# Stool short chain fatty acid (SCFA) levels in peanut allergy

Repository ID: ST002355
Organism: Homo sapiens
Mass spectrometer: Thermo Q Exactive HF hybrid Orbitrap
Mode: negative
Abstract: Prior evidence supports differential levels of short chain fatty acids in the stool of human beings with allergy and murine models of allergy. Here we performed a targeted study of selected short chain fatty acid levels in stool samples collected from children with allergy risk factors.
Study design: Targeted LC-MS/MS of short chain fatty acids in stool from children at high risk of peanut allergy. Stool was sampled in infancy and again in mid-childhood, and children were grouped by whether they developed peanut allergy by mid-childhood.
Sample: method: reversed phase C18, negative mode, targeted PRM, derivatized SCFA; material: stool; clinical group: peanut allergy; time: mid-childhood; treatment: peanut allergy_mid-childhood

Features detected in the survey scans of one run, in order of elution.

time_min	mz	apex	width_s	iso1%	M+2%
8.82	183.006	6.6e3	4	-	-
8.82	151.039	6.2e3	5	-	-
8.82	321.904	6.2e3	1	-	-
8.83	429.860	7.1e3	11	-	-
8.83	399.920	6.2e3	4	-	-
8.83	226.900	6.0e3	2	-	-
8.83	433.871	7.8e3	15	-	-
8.83	191.019	6.6e3	2	-	-
8.83	327.992	6.2e3	3	-	-
8.84	195.004	7.4e3	8	-	-
8.84	176.883	1.0e4	59	-	-
8.84	346.997	8.2e3	40	-	-
8.84	325.901	6.9e3	2	-	-
8.85	170.987	1.6e4	3	-	-
8.85	201.113	6.7e3	3	-	-
8.85	306.982	1.7e4	10	-	-
8.85	247.020	9.7e3	59	-	-
8.85	185.002	7.9e3	9	-	-
8.85	253.108	7.1e3	6	-	-
8.85	405.000	6.9e3	2	-	-
8.85	272.980	6.8e3	3	-	-
8.85	283.058	6.4e3	7	-	-
8.86	301.032	7.6e3	2	-	-
8.86	227.967	6.3e3	8	-	-
8.86	466.997	6.0e3	2	-	-
8.86	159.102	9.7e3	12	-	-
8.86	344.979	7.0e3	4	-	-
8.86	207.025	6.6e3	2	-	-
8.86	249.015	6.0e3	2	-	-
8.86	235.861	2.1e4	6	-	-
8.86	294.010	1.2e4	27	-	-
8.86	174.998	1.1e4	4	-	-
8.86	310.996	7.9e3	17	-	-
8.87	409.014	6.5e3	9	-	-
8.87	184.889	6.4e3	3	-	-
8.87	267.909	9.3e3	58	-	-
8.87	382.999	7.0e3	5	-	-
8.87	284.980	6.7e3	2	-	-
8.88	215.013	7.7e3	6	-	-
8.88	234.983	7.3e3	9	-	-
